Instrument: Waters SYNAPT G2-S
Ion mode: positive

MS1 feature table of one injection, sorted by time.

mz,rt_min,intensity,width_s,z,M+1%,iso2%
262.859,0.37,4.0e2,16,-,-,-
138.992,0.37,3.6e2,24,-,-,-
210.939,0.37,2.4e2,16,-,-,-
278.124,0.77,3.5e3,12,-,-,-
132.077,0.77,3.5e3,12,-,-,-
129.067,0.77,3.3e3,12,-,-,-
173.093,0.77,2.3e3,12,-,-,-
123.056,0.77,2.2e3,12,-,-,-
205.068,0.77,2.0e3,17,-,-,-
116.107,0.77,1.4e3,29,-,-,-
111.056,0.77,1.4e3,20,-,-,-
198.087,0.77,1.3e3,12,-,-,-
219.048,0.77,1.1e3,17,-,-,-
241.031,0.77,1.1e3,20,-,-,-
157.061,0.77,1.0e3,20,-,-,-
142.939,0.85,1.9e3,13,-,-,-
206.046,0.85,1.8e3,17,-,-,-
156.065,0.85,1.3e3,37,-,-,-
261.989,0.85,7.9e2,28,-,-,-
145.050,0.91,2.8e3,20,-,-,-
181.072,0.91,2.6e3,15,-,-,-
230.081,0.91,2.1e3,15,-,-,-
248.112,0.91,2.0e3,17,-,-,-
404.997,0.91,1.9e3,20,-,-,-
328.957,0.91,1.8e3,15,-,-,-
271.107,0.91,1.1e3,15,-,-,-
363.026,0.91,7.5e2,28,-,-,-
280.092,0.91,7.4e2,24,-,-,-
299.933,0.91,5.6e2,24,-,-,-
248.150,0.99,3.3e3,28,-,-,-
124.051,0.99,3.2e3,15,-,-,-
349.139,0.99,2.4e3,15,1,37,-
231.145,0.99,2.3e3,24,-,-,-
354.128,0.99,2.0e3,20,-,-,-
224.053,0.99,1.7e3,15,-,-,-
344.091,0.99,1.7e3,20,-,-,-
364.063,0.99,1.4e3,20,-,-,-
229.032,0.99,1.3e3,40,-,-,-
219.036,0.99,1.2e3,29,-,-,-
197.054,0.99,1.1e3,29,-,-,-
228.085,0.99,1.1e3,20,-,-,-
173.962,0.99,9.1e2,20,-,-,-
188.128,0.99,8.7e2,24,-,-,-
341.027,0.99,8.0e2,15,-,-,-
253.078,0.99,7.7e2,37,-,-,-
225.087,0.99,5.0e2,52,-,-,-
137.060,1.05,3.4e3,20,-,-,-
199.022,1.05,3.2e3,20,-,-,-
407.115,1.05,3.0e3,17,-,-,-
158.129,1.05,2.8e3,29,-,-,-
230.139,1.05,2.4e3,17,-,-,-
360.032,1.05,2.4e3,20,-,-,-
154.062,1.05,2.4e3,24,-,-,-
261.094,1.05,2.0e3,28,-,-,-
258.061,1.05,1.8e3,20,-,-,-
197.006,1.05,1.8e3,28,-,-,-
227.139,1.05,1.5e3,15,-,-,-
376.111,1.05,1.3e3,15,-,-,-
162.057,1.05,1.1e3,20,-,-,-
322.040,1.05,1.1e3,29,-,-,-
116.071,1.10,3.5e3,32,-,-,-
112.051,1.10,3.4e3,28,-,-,-
303.070,1.10,3.4e3,20,-,-,-
110.061,1.10,3.3e3,20,-,-,-
288.144,1.10,3.2e3,28,-,-,-
772.281,1.10,2.6e3,24,-,-,-
240.085,1.10,2.5e3,20,-,-,-
270.109,1.10,2.3e3,15,-,-,-
238.093,1.10,2.1e3,28,-,-,-
230.012,1.10,2.1e3,15,-,-,-
310.100,1.10,2.0e3,28,-,-,-
256.093,1.10,1.9e3,28,-,-,-
213.124,1.10,1.8e3,32,-,-,-
308.085,1.10,1.6e3,25,-,-,-
222.075,1.10,1.5e3,32,-,-,-
241.092,1.10,1.3e3,16,-,-,-
148.061,1.10,1.0e3,23,-,-,-
176.044,1.10,9.1e2,20,-,-,-
268.970,1.18,3.3e3,16,-,-,-
198.074,1.18,2.9e3,16,-,-,-
224.067,1.18,2.6e3,16,-,-,-
311.124,1.18,2.5e3,20,-,-,-
384.188,1.18,2.5e3,32,-,-,-
149.022,1.18,2.2e3,32,-,-,-
245.098,1.18,2.1e3,20,-,-,-
124.076,1.18,1.9e3,23,-,-,-
379.085,1.18,1.9e3,20,-,-,-
142.124,1.18,1.7e3,25,-,-,-
169.049,1.18,1.6e3,15,-,-,-
288.119,1.18,1.4e3,16,-,-,-
263.075,1.18,1.4e3,16,-,-,-
281.075,1.18,1.4e3,20,-,-,-
288.087,1.18,1.3e3,20,-,-,-
313.082,1.18,1.1e3,16,-,-,-
357.103,1.18,1.1e3,16,-,-,-
243.029,1.18,7.8e2,32,-,-,-
122.060,1.18,7.3e2,23,-,-,-
324.058,1.18,6.9e2,21,-,-,-
125.060,1.18,6.5e2,25,-,-,-
224.103,1.18,6.4e2,25,-,-,-
